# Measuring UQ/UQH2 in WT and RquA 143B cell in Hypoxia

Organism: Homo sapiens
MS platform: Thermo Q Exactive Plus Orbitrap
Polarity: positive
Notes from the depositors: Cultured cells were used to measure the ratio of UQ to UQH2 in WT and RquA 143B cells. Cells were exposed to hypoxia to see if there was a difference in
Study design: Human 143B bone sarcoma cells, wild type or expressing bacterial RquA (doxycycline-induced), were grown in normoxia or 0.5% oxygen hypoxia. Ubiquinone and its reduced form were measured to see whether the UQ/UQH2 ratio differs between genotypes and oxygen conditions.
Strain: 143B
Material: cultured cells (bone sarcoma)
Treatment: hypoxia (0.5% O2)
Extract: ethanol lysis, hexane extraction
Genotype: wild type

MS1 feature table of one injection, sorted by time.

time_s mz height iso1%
274 627.539 1.4e5 -
274 804.567 7.9e4 -
274 638.632 7.4e4 -
274 670.621 7.1e4 50
274 643.433 4.7e4 30
274 648.632 4.3e4 -
274 730.552 4.2e4 -
275 658.654 1.7e5 -
275 839.726 1.6e5 -
275 622.502 1.5e5 51
275 798.653 1.4e5 -
275 618.624 9.3e4 -
275 705.601 6.1e4 -
275 609.513 5.8e4 -
275 620.612 5.3e4 -
275 871.667 4.7e4 -
275 649.523 1.1e5 65
275 800.680 8.8e4 -
275 840.708 4.8e4 -
275 805.570 4.1e4 -
275 791.615 4.8e4 -
275 760.208 3.6e4 63
275 806.568 1.4e5 -
275 821.681 8.3e4 -
275 659.652 7.3e4 -
275 641.515 5.5e4 -
275 816.594 4.7e4 -
275 636.545 4.4e4 -
275 635.656 4.2e4 -
275 741.444 3.6e4 -
275 876.660 4.7e4 62
275 625.617 3.6e4 -
275 837.700 1.3e5 -
276 687.576 3.6e4 -
276 629.626 1.1e5 -
276 679.444 1.2e5 -
276 677.568 6.7e4 35
276 832.584 6.4e4 -
276 821.622 5.6e4 -
276 617.641 7.1e4 -
276 647.617 4.3e4 -
276 642.662 6.5e4 -
276 788.881 5.2e4 -
276 848.650 4.3e4 -
277 924.270 1.3e5 93
277 696.473 5.9e4 39
277 821.604 4.5e4 -
277 791.615 3.9e4 -
277 618.564 5.1e4 -
277 689.505 4.6e4 -
277 625.476 7.1e4 49
277 724.508 1.2e5 44
277 730.554 4.5e4 -
278 635.645 3.8e4 -
278 629.549 7.0e4 -
278 799.647 4.4e4 -
278 833.583 1.1e5 -
278 832.557 1.0e5 -
278 765.553 9.5e4 -
278 618.632 8.6e4 -
278 638.624 7.0e4 -
278 853.668 4.0e4 -
278 798.648 1.1e5 -
278 684.493 4.2e4 -
278 648.429 7.3e4 47
278 691.920 5.5e4 -
278 733.942 9.0e4 -
278 681.725 3.8e4 -
279 820.596 1.3e5 -
279 662.957 5.8e4 -
279 712.930 4.2e4 -
279 839.713 6.6e4 -
279 840.743 1.3e5 -
279 800.637 1.1e5 -
279 862.725 1.0e5 -
279 663.089 1.0e5 -
279 776.637 1.0e5 -
279 818.592 9.8e4 -
279 821.619 9.0e4 -
279 664.021 8.5e4 -
279 603.532 8.3e4 -
279 804.576 7.0e4 -
279 893.701 6.6e4 -
279 825.656 5.9e4 -
279 647.431 5.4e4 -
279 849.678 5.0e4 -
279 760.469 5.0e4 -
279 791.602 4.7e4 -
279 789.902 4.6e4 -
279 754.558 1.4e5 46
279 627.627 1.1e5 -
279 733.445 7.7e4 38
279 976.775 6.5e4 -
279 830.569 5.4e4 -
279 974.756 4.9e4 -
279 806.408 1.0e5 -
279 841.726 7.0e4 -
279 627.619 6.6e4 -
279 705.592 6.6e4 -
279 799.642 5.6e4 -
279 633.411 4.9e4 -
279 723.516 1.2e5 -
279 832.558 8.9e4 -
279 808.416 8.1e4 47
279 610.397 4.6e4 -
280 837.580 1.5e5 -
280 680.239 1.1e5 -
280 807.408 9.5e4 -
280 892.697 8.6e4 -
280 664.089 6.4e4 -
280 642.649 5.9e4 -
280 791.612 5.0e4 -
280 648.436 5.0e4 -
280 806.575 1.6e5 -
280 730.552 3.8e4 -
280 788.900 5.9e4 63
280 833.577 1.1e5 -
281 638.633 7.0e4 -
281 617.629 7.3e4 -
281 762.205 4.3e4 -
281 618.620 8.7e4 -
281 760.215 6.3e4 -
281 761.208 4.8e4 -
281 624.617 4.8e4 -
281 647.451 4.4e4 -
281 920.751 3.8e4 -
281 722.516 7.2e4 -
281 865.675 4.4e4 -
281 679.440 4.3e4 -
281 807.582 8.3e4 -
281 800.638 7.8e4 -
281 609.581 5.6e4 -
281 690.631 4.1e4 -
282 839.727 7.8e4 -
282 635.653 5.8e4 -
282 975.758 4.5e4 -
282 854.693 3.9e4 -
282 874.799 4.1e4 -
282 847.653 3.8e4 -
282 658.661 9.8e4 -
282 862.722 9.8e4 -
282 660.660 3.6e4 -
282 624.606 4.2e4 -
282 638.567 7.4e4 44
282 840.728 6.8e4 -
282 865.678 4.8e4 -
282 633.491 4.7e4 35
282 760.304 4.6e4 -
282 891.709 4.5e4 -
283 755.552 1.6e5 -
283 826.719 1.5e5 -
283 728.520 1.3e5 -
283 779.575 1.3e5 -
283 705.598 1.2e5 -
283 804.572 1.1e5 -
283 677.555 9.2e4 -
283 819.597 9.0e4 -
283 637.549 8.7e4 -
283 764.611 8.7e4 -
283 678.547 5.8e4 -
283 674.615 5.1e4 -
283 633.483 4.9e4 34
283 684.568 9.6e4 -
283 846.623 5.6e4 -
283 840.622 5.4e4 -
283 659.657 5.0e4 -
283 856.584 4.2e4 -
283 690.534 1.6e5 -
283 704.566 9.2e4 -
283 694.615 6.7e4 -
283 666.641 1.5e5 45
283 800.645 1.5e5 50
283 703.573 1.4e5 -
283 672.622 1.3e5 44
283 823.641 1.3e5 -
283 799.653 1.1e5 -
283 654.621 1.0e5 -
283 827.722 9.4e4 -
283 817.711 7.3e4 -
283 730.562 6.6e4 -
283 866.670 5.3e4 58
283 639.561 4.7e4 -
283 619.520 4.5e4 -
283 858.592 4.4e4 -
283 741.562 4.3e4 -
283 895.726 4.3e4 -
283 874.777 3.6e4 -
283 832.565 1.4e5 -
283 818.594 1.4e5 -
283 864.669 1.1e5 -
283 764.524 8.8e4 -
283 805.584 6.2e4 -
283 729.527 5.5e4 -
283 803.637 5.4e4 -
283 777.655 5.1e4 -
283 760.872 4.8e4 -
283 890.686 4.4e4 -
283 635.442 3.7e4 42
284 658.530 5.2e4 -
284 606.551 4.4e4 38
284 712.525 4.3e4 -
284 686.555 4.3e4 43
284 607.471 3.8e4 -
284 659.527 3.7e4 -
284 805.570 4.5e4 -
284 722.513 4.6e4 -
284 814.602 1.0e5 -
284 688.626 9.7e4 54
284 605.604 9.6e4 -
284 889.695 6.7e4 -
284 865.678 5.0e4 -
284 861.681 4.5e4 -
284 845.672 4.5e4 -
284 846.644 3.8e4 -
285 699.545 7.9e4 67
285 605.617 1.1e5 -
285 800.635 6.6e4 -
285 704.526 3.8e4 -
286 627.491 8.3e4 41
286 653.663 5.4e4 -
286 695.555 3.8e4 -
287 674.626 7.7e4 49
287 822.616 7.7e4 -
287 704.641 4.1e4 -
287 639.593 6.2e4 -
287 834.233 3.9e4 -
287 658.577 3.9e4 -
287 660.668 3.8e4 -
287 835.224 3.6e4 75
287 663.363 5.3e4 58
287 791.636 3.9e4 -
287 663.274 3.6e4 -
288 642.583 7.1e4 -
288 642.648 5.5e4 -
288 741.548 3.6e4 -
288 814.583 1.0e5 -
288 658.649 9.6e4 -
288 644.612 6.9e4 -
288 624.620 7.2e4 -
288 865.693 3.9e4 -
288 663.220 3.6e4 -
288 838.692 4.3e4 -
288 683.603 4.1e4 -
288 682.605 3.7e4 -
288 891.695 3.7e4 -
289 812.705 1.2e5 -
289 704.545 3.6e4 -
289 643.629 4.0e4 -
289 822.723 1.0e5 -
289 998.288 8.6e4 74
289 642.637 7.9e4 -
289 661.627 6.7e4 -
289 878.687 6.1e4 57
289 788.882 4.9e4 -
290 627.619 7.0e4 -
290 659.663 5.4e4 -
290 660.621 1.3e5 -
290 686.636 4.1e4 -
290 922.777 3.7e4 -
291 865.702 3.6e4 -
291 791.634 4.1e4 -
291 602.592 1.2e5 -
291 917.658 5.3e4 63
291 646.642 4.6e4 -
291 918.682 3.6e4 -
291 607.545 3.7e4 -
291 604.524 1.6e5 -
292 852.675 4.4e4 -
292 835.678 1.6e5 -
292 816.595 5.8e4 -
292 661.513 4.1e4 53
292 866.676 3.7e4 -
292 777.655 3.6e4 -
292 605.526 1.4e5 49
292 822.617 1.0e5 -
292 646.531 7.9e4 -
292 801.654 6.5e4 -
292 813.690 1.7e5 -
292 838.621 9.0e4 -
292 646.628 4.3e4 -
292 836.615 1.5e5 -
292 850.671 1.1e5 56
292 743.568 1.0e5 -
292 607.554 5.5e4 -
292 690.542 1.6e5 47
292 750.637 9.1e4 -
292 866.682 3.7e4 79
293 800.648 1.3e5 60
293 846.626 5.5e4 -
293 842.745 1.2e5 48
293 716.556 1.1e5 53
293 802.633 9.7e4 -
293 693.560 7.6e4 -
293 641.637 6.9e4 -
293 709.385 6.7e4 44
293 839.635 5.6e4 -
293 635.500 5.4e4 -
293 662.647 4.5e4 -
293 895.734 4.1e4 59
293 879.713 4.1e4 -
293 620.521 1.2e5 -
293 791.620 7.3e4 -
293 765.513 4.6e4 -
293 852.667 3.9e4 -
293 722.608 9.8e4 -
293 731.584 4.0e4 -
293 795.587 1.4e5 -
293 835.609 1.3e5 -
293 703.573 1.3e5 -
293 865.725 9.1e4 -
293 730.560 7.1e4 -
293 659.616 5.3e4 -
293 805.575 5.0e4 -
293 777.656 4.4e4 -
293 740.557 9.2e4 57
293 704.568 8.6e4 -
293 803.636 4.9e4 -
293 760.302 3.7e4 -
293 711.391 3.6e4 -
293 903.765 3.6e4 -
294 893.706 4.0e4 -
294 621.536 4.7e4 -
294 606.616 6.2e4 -
294 892.697 4.2e4 -
294 635.635 4.1e4 -
294 648.856 4.3e4 46
294 631.116 4.0e4 -
294 659.642 5.2e4 -
295 696.627 1.1e5 49
295 741.535 4.2e4 -
295 678.499 3.8e4 -
295 891.701 6.0e4 -
295 845.673 4.2e4 -
295 630.403 5.5e4 -
295 722.590 4.7e4 -
295 727.582 8.3e4 -
296 657.638 9.4e4 -
296 834.224 4.3e4 -
296 835.664 9.8e4 -
296 740.544 5.0e4 -
296 841.724 4.5e4 -
296 750.540 4.5e4 -
296 799.637 4.4e4 -
296 816.571 4.3e4 -
296 658.652 1.3e5 -
296 654.641 5.5e4 -
296 835.221 3.6e4 79
296 641.646 1.0e5 -
296 617.639 6.5e4 -
296 730.551 4.5e4 -
297 776.632 7.1e4 -
298 776.656 8.2e4 -
298 660.563 4.7e4 -
299 668.658 8.8e4 45
299 669.657 3.9e4 -
299 698.559 9.1e4 55
300 890.689 3.6e4 -
300 608.583 6.2e4 -
300 798.529 4.7e4 -
300 836.589 8.2e4 -
300 681.483 7.4e4 -
300 704.552 3.9e4 -
301 629.620 1.1e5 -
301 653.656 9.2e4 -
302 669.537 4.1e4 -
302 679.577 4.0e4 -
302 704.542 3.7e4 -
302 872.763 3.6e4 -
302 874.793 4.6e4 -
302 608.573 9.0e4 -
302 701.549 4.1e4 -
303 750.645 3.7e4 -
304 836.614 1.1e5 -
304 728.520 1.1e5 -
304 685.630 1.1e5 32
304 609.582 1.2e5 -
304 725.545 5.9e4 -
304 805.565 3.7e4 -
304 861.676 6.0e4 -
304 603.522 5.6e4 -
304 816.569 5.0e4 -
304 849.692 3.8e4 -
305 751.559 1.2e5 -
305 791.613 4.3e4 -
305 819.598 5.7e4 -
305 730.557 5.5e4 -
305 846.632 3.7e4 -
305 752.561 1.2e5 -
305 612.027 8.0e4 -
305 838.630 6.2e4 -
305 850.667 5.3e4 73
305 729.525 5.1e4 -
305 840.638 4.0e4 -
305 798.647 1.4e5 46
305 776.654 1.1e5 -
305 802.632 5.6e4 -
305 816.697 3.9e4 -
305 741.554 3.7e4 -
305 722.612 7.1e4 -
305 823.634 6.3e4 -
